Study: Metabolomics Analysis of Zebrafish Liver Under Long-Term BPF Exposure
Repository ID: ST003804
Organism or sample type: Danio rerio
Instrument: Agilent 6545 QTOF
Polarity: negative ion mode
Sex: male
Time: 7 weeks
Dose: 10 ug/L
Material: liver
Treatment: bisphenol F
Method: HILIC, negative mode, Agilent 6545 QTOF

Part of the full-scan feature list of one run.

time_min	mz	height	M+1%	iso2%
5.62	129.0	6.7e2	-	-
5.64	190.0	4.0e2	-	-
5.65	113.0	1.1e3	-	-
5.67	131.0	4.3e2	-	-
5.67	85.0	3.1e2	-	-
5.69	104.0	2.7e3	-	-
5.69	245.0	2.1e3	-	-
5.69	115.1	4.7e2	-	-
5.69	293.2	4.6e2	-	-
5.69	130.0	3.3e2	-	-
5.70	215.1	3.7e2	-	-
5.70	367.1	3.1e2	-	-
5.72	311.1	3.2e2	-	-
5.75	784.2	3.3e2	-	-
5.75	239.0	3.0e2	-	-
5.79	227.0	3.8e2	-	-
5.80	195.1	2.5e3	-	-
5.80	143.1	3.7e2	-	-
5.82	283.3	5.2e2	-	-
5.82	173.0	3.1e2	-	-
5.84	209.0	3.9e2	-	-
5.84	99.0	3.3e2	-	-
5.85	560.9	3.8e2	-	-
5.87	349.2	4.3e2	-	-
5.87	85.0	3.2e2	-	-
5.87	299.0	3.1e2	-	-
5.90	179.1	7.1e3	8	-
5.90	89.0	5.5e3	-	-
5.90	359.1	1.7e3	-	-
5.90	165.0	1.3e3	-	-
5.90	191.0	1.0e3	-	-
5.90	160.1	3.6e2	-	-
5.90	87.0	3.5e2	-	-
5.90	311.2	3.4e2	-	-
5.92	215.0	2.0e3	-	-
5.92	161.0	1.8e3	-	-
5.92	71.0	1.4e3	-	-
5.92	113.0	1.3e3	-	-
5.92	101.0	1.1e3	-	-
5.92	143.0	9.8e2	-	-
5.92	217.0	6.7e2	-	-
5.92	361.0	6.1e2	-	-
5.92	128.0	3.5e2	-	-
5.93	298.1	5.0e3	-	-
5.97	118.1	6.9e3	-	-
5.97	174.0	1.2e3	-	-
5.97	292.0	7.7e2	-	-
5.98	304.1	2.8e3	-	-
5.98	87.0	9.2e2	-	-
5.98	146.0	4.7e2	-	-
6.00	175.0	3.5e4	5	1
6.00	115.0	6.9e2	-	-
6.00	271.0	6.0e2	-	-
6.02	157.1	3.3e2	-	-
6.05	124.0	9.9e4	-	-
6.05	88.0	3.3e3	-	-
6.05	300.0	2.7e3	-	-
6.05	130.1	1.9e3	-	-
6.10	124.0	1.2e5	2	3
6.12	249.0	8.8e3	5	7
6.12	80.0	3.2e3	-	-
6.12	874.1	4.7e2	-	-
6.13	499.1	7.9e2	-	-
6.13	624.1	6.9e2	-	-
6.13	749.1	5.0e2	-	-
6.15	999.1	3.5e2	-	-
6.17	318.1	9.6e2	-	-
6.18	171.0	7.2e2	-	-
6.27	298.0	4.0e3	13	-
6.27	376.0	7.2e2	-	-
6.27	271.0	6.6e2	-	-
6.27	279.1	4.1e2	-	-
6.32	403.6	4.7e2	-	-
6.32	209.0	3.6e2	-	-
6.33	808.1	6.3e2	-	-
6.35	173.0	5.4e3	10	-
6.35	154.9	1.0e3	-	-
6.35	232.9	8.1e2	-	-
6.37	165.0	4.1e2	-	-
6.38	154.1	2.3e3	-	-
6.38	195.1	1.5e3	-	-
6.38	146.1	5.4e2	-	-
6.38	157.1	3.1e2	-	-
6.40	167.0	5.1e2	-	-
6.43	145.1	2.1e4	-	-
6.43	319.0	2.4e3	-	-
6.43	313.1	1.0e3	-	-
6.43	291.1	9.5e2	-	-
6.43	127.1	7.6e2	-	-
6.43	255.2	7.2e2	-	-
6.43	300.1	3.1e2	-	-
6.48	337.1	4.5e2	-	-
6.48	103.0	3.2e2	-	-
6.51	131.0	4.1e3	-	-
6.51	115.1	4.6e2	-	-
6.53	87.0	4.4e2	-	-
6.53	113.0	3.5e2	-	-
6.55	305.0	7.6e2	-	-
6.56	473.2	7.0e2	-	-
6.56	487.2	5.2e2	-	-
6.58	209.0	6.9e2	-	-
6.58	129.0	6.0e2	-	-
6.60	161.0	2.5e3	-	-
6.60	191.0	1.6e3	-	-
6.60	341.1	1.3e3	-	-
6.60	179.1	8.2e2	-	-
6.60	143.1	3.8e2	-	-
6.61	89.0	4.0e2	-	-
6.61	664.1	3.9e2	-	-
6.63	446.2	3.5e2	-	-
6.63	221.1	3.4e2	-	-
6.66	346.1	5.4e3	11	-
6.66	104.0	1.7e3	-	-
6.66	688.2	4.8e2	-	-
6.68	111.0	1.2e3	-	-
6.68	79.0	8.5e2	-	-
6.68	173.0	3.2e2	-	-
6.70	653.1	3.7e2	-	-
6.73	306.1	1.9e4	10	3
6.78	293.1	9.9e2	-	-
6.80	146.0	4.2e4	5	1
6.80	102.1	1.7e3	-	-
6.80	540.1	5.1e2	-	-
6.80	315.1	4.2e2	-	-
6.81	128.0	9.6e2	-	-
6.83	488.2	5.8e3	16	5
6.83	662.1	1.6e3	26	-
6.83	121.0	3.1e2	-	-
6.85	320.0	9.2e2	-	-
6.85	131.1	6.1e2	-	-
6.85	321.1	3.7e2	-	-
6.86	214.1	4.6e2	-	-
6.90	174.1	1.5e3	-	-
6.90	237.1	3.1e2	-	-
6.91	474.1	7.9e2	-	-
6.91	157.1	3.5e2	-	-
6.93	174.1	1.9e3	-	-
6.96	91.0	1.7e3	-	-
6.98	132.0	1.3e4	4	-
6.98	88.0	8.5e2	-	-
7.00	157.1	3.6e2	-	-
7.01	168.0	4.6e2	-	-
7.03	103.0	5.5e2	-	-
7.03	244.1	4.5e2	-	-
7.05	154.1	5.9e2	-	-
7.06	162.0	3.2e2	-	-
7.08	91.0	1.9e3	-	-
7.10	179.1	1.0e3	-	-
7.10	81.0	3.2e2	-	-
7.11	117.0	8.6e2	-	-
7.11	154.9	8.4e2	-	-
7.13	173.0	4.1e3	-	-
7.13	293.2	4.5e2	-	-
7.13	134.0	3.5e2	-	-
7.14	171.0	8.9e2	-	-
7.14	193.0	4.0e2	-	-
7.14	143.1	3.5e2	-	-
7.18	232.9	5.3e2	-	-
7.19	323.0	8.8e2	-	-
7.21	147.0	1.7e3	-	-
7.21	558.1	7.0e2	-	-
7.21	560.9	3.2e2	-	-
7.26	145.0	3.6e3	-	-
7.26	101.0	8.2e2	-	-
7.28	171.0	6.2e2	-	-
7.28	189.1	5.2e2	-	-
7.34	606.1	1.6e3	24	-
7.38	210.0	5.5e2	-	-
7.38	190.0	4.9e2	-	-
7.38	172.0	3.4e2	-	-
7.39	87.0	3.2e2	-	-
7.41	347.0	2.1e3	-	-
7.41	91.0	1.8e3	-	-
7.41	341.1	1.4e3	-	-
7.41	115.1	4.0e2	-	-
7.41	443.1	3.3e2	-	-
7.43	503.2	2.4e3	24	-
7.43	426.0	1.6e3	-	-
7.44	161.0	1.0e3	-	-
7.48	191.0	3.3e2	-	-
7.53	333.1	3.5e2	-	-
7.54	140.0	4.3e2	-	-
7.56	89.0	4.2e2	-	-
7.58	79.0	9.3e2	-	-
7.58	71.0	3.4e2	-	-
7.59	97.0	2.7e3	-	-
7.59	91.0	1.8e3	-	-
7.63	133.0	4.1e4	4	3
7.63	115.0	2.1e3	-	-
7.63	81.0	3.7e2	-	-
7.64	153.0	1.3e3	-	-
7.64	207.0	7.1e2	-	-
7.64	237.0	6.1e2	-	-
7.64	194.9	3.7e2	-	-
7.66	252.9	4.5e2	-	-
7.68	91.0	1.8e3	-	-
7.69	259.0	5.2e2	-	-
7.73	84.0	5.2e3	-	-
7.81	293.2	3.5e2	-	-
7.82	289.0	4.6e2	-	-
7.84	565.0	1.4e3	-	-
7.89	665.2	2.0e3	32	-
7.89	91.0	1.7e3	-	-
7.89	157.1	3.1e2	-	-
7.91	143.1	3.9e2	-	-
7.94	169.0	2.0e3	-	-
7.94	154.9	5.0e2	-	-
7.94	232.9	3.2e2	-	-
7.96	362.1	5.8e2	-	-
7.97	173.0	2.2e3	-	-
7.99	149.0	4.7e2	-	-
8.04	166.1	3.4e2	-	-
8.06	91.0	1.6e3	-	-
8.07	194.9	1.9e3	19	-
8.07	185.0	4.4e2	-	-
8.09	506.0	1.1e3	-	-
8.11	163.0	1.4e3	-	-
8.11	259.0	1.2e3	-	-
8.12	139.0	7.0e2	-	-
8.14	270.9	2.5e3	-	-
8.14	91.0	1.7e3	-	-
8.14	272.9	3.9e2	-	-
8.16	272.9	3.7e2	-	-
8.17	348.9	4.1e2	-	-
8.19	143.9	3.6e2	-	-
8.21	99.0	1.2e3	-	-
8.21	196.9	7.5e2	-	-
8.21	173.0	3.3e2	-	-
8.22	174.9	2.4e3	-	-
8.22	252.9	1.5e3	-	-
8.24	97.0	3.8e4	-	-
8.24	194.9	1.3e4	-	-
8.24	196.9	1.1e3	-	-
8.24	80.0	8.1e2	-	-
8.26	115.1	4.0e2	-	-
8.27	216.9	3.9e2	-	-
8.29	119.0	1.6e3	-	-
8.29	264.9	1.2e3	-	-
8.31	167.0	1.9e3	-	-
8.31	79.0	8.4e2	-	-
8.32	89.0	2.4e3	-	-
8.32	81.0	3.1e2	-	-
8.36	91.0	1.7e3	-	-
8.36	293.2	3.8e2	-	-
8.36	272.9	3.5e2	-	-
8.39	116.9	1.1e3	-	-
8.39	175.0	3.6e2	-	-
8.40	173.0	2.3e3	-	-
8.42	154.9	5.1e2	-	-
8.47	189.0	7.5e2	-	-
8.50	91.0	1.7e3	-	-
8.64	157.1	3.3e2	-	-
8.72	143.1	3.2e2	-	-
8.79	91.0	1.7e3	-	-
8.82	101.0	5.3e3	-	-
8.87	73.0	2.6e3	-	-
8.89	117.0	8.1e3	-	-
8.89	161.0	2.7e3	-	-
8.89	138.9	1.0e3	-	-
8.89	182.9	8.6e2	-	-
8.90	198.9	4.9e2	-	-
8.99	204.9	4.1e2	-	-
8.99	579.0	3.3e2	-	-
9.00	101.0	9.0e3	-	-
9.00	145.0	1.6e3	-	-
9.00	123.0	1.4e3	-	-
9.00	188.9	4.0e2	-	-
9.02	85.0	3.1e2	-	-
9.05	167.0	7.5e2	-	-
9.20	145.1	3.9e2	-	-
9.27	173.1	3.8e2	-	-
9.28	97.0	3.1e2	-	-
9.35	157.1	3.6e2	-	-
9.37	194.9	7.0e2	-	-
9.40	320.1	5.6e2	-	-
9.45	143.1	3.1e2	-	-
9.76	154.9	4.5e2	-	-
9.93	173.0	2.1e3	-	-
10.03	293.2	3.5e2	-	-
10.10	238.9	3.2e2	-	-
10.16	143.1	3.2e2	-	-
10.38	77.0	5.5e2	-	-
10.48	143.1	3.6e2	-	-
10.54	293.2	3.6e2	-	-
10.56	115.1	3.9e2	-	-
10.78	97.0	3.9e2	-	-
11.21	339.9	3.8e2	-	-
11.37	115.1	3.9e2	-	-
11.90	115.1	3.4e2	-	-
11.95	293.2	3.8e2	-	-
11.95	81.0	3.2e2	-	-
12.14	283.3	4.1e2	-	-
12.14	96.0	3.1e2	-	-
12.23	115.1	3.6e2	-	-
12.52	293.2	3.2e2	-	-
13.13	96.0	3.1e2	-	-
13.74	97.0	9.7e2	-	-
13.79	115.1	3.3e2	-	-
13.86	156.9	7.9e2	-	-
13.89	283.3	3.7e2	-	-
13.93	191.0	1.0e3	-	-
13.94	234.9	3.1e2	-	-
14.11	175.0	5.1e3	-	-
14.16	77.0	3.7e2	-	-
15.22	77.0	3.9e2	-	-
15.24	283.3	3.9e2	-	-
15.97	293.2	4.0e2	-	-
16.02	337.9	3.3e3	-	-
16.02	173.0	2.5e3	-	-
16.02	91.0	2.0e3	-	-
16.02	283.3	6.2e2	-	-
16.02	154.9	5.2e2	-	-
16.02	77.0	3.8e2	-	-
16.03	249.0	5.7e4	-	-
16.03	560.9	2.0e3	-	-
16.08	119.0	3.8e4	-	-
16.08	966.0	5.9e3	17	-
16.12	183.0	3.5e2	-	-
16.20	196.0	3.6e2	-	-
16.27	119.0	1.8e4	-	-
16.30	281.0	3.8e2	-	-
16.43	196.0	3.5e2	-	-
16.47	491.0	3.4e2	-	-
16.63	85.0	3.3e2	-	-
16.68	163.0	6.1e2	-	-
16.85	103.0	4.5e2	-	-
16.87	119.0	1.4e4	-	-
16.97	119.0	1.4e4	-	-
17.02	196.0	3.6e2	-	-
17.10	119.0	1.4e4	-	-
17.12	129.0	3.3e2	-	-
17.12	325.0	3.1e2	-	-
17.18	246.0	3.1e2	-	-
17.32	119.0	1.4e4	-	-
17.38	85.0	4.0e2	-	-
17.47	196.0	3.5e2	-	-
17.50	246.0	3.6e2	-	-
17.52	325.0	3.4e2	-	-
17.58	119.0	1.4e4	-	-
17.77	119.0	1.3e4	-	-
17.83	85.0	3.3e2	-	-
17.90	119.0	1.3e4	-	-
17.95	129.0	3.5e2	-	-
18.10	119.0	1.4e4	-	-
18.22	85.0	3.4e2	-	-
18.23	119.0	1.3e4	-	-
18.27	246.0	3.4e2	-	-
18.33	196.0	3.3e2	-	-
18.48	119.0	1.3e4	-	-
18.52	95.0	3.1e2	-	-
18.53	119.0	1.3e4	-	-
18.55	491.0	3.6e2	-	-
18.80	119.0	1.3e4	-	-
18.90	491.0	3.2e2	-	-
19.08	129.0	3.1e2	-	-
19.13	85.0	3.2e2	-	-
19.20	119.0	1.3e4	-	-
19.44	119.0	1.3e4	-	-
19.62	85.0	3.4e2	-	-
19.69	196.0	3.3e2	-	-
19.80	281.0	4.0e2	-	-
19.94	119.0	1.3e4	-	-
19.97	95.0	3.4e2	-	-
20.47	119.0	1.3e4	-	-
20.47	85.0	3.3e2	-	-
20.47	129.0	3.1e2	-	-
20.54	95.0	3.4e2	-	-
20.62	119.0	1.2e4	-	-
20.62	325.0	3.5e2	-	-
20.64	491.0	3.9e2	-	-
20.72	119.0	1.2e4	-	-
20.92	119.0	1.3e4	-	-
20.95	265.0	3.1e2	-	-
21.05	119.0	1.2e4	-	-
21.12	85.0	3.1e2	-	-
21.24	119.0	1.2e4	-	-
21.24	491.0	3.7e2	-	-
21.49	325.0	3.1e2	-	-
21.50	95.0	3.2e2	-	-
21.59	85.0	3.7e2	-	-
21.92	119.0	1.2e4	-	-
21.92	103.0	4.3e2	-	-
21.99	129.0	3.1e2	-	-
22.12	119.0	1.2e4	-	-
22.30	119.0	1.2e4	-	-
22.41	119.0	1.2e4	-	-
22.52	119.0	1.2e4	-	-
22.52	196.0	3.6e2	-	-
22.61	95.0	3.3e2	-	-
22.64	85.0	3.4e2	-	-
22.92	119.0	1.2e4	-	-
22.97	281.0	3.7e2	-	-
23.19	119.0	1.2e4	-	-
23.36	85.0	3.3e2	-	-
23.42	95.0	3.1e2	-	-
23.47	119.0	1.2e4	-	-
23.51	495.0	3.4e2	-	-
23.69	95.0	3.2e2	-	-
23.74	119.0	1.2e4	-	-
23.92	119.0	1.2e4	-	-
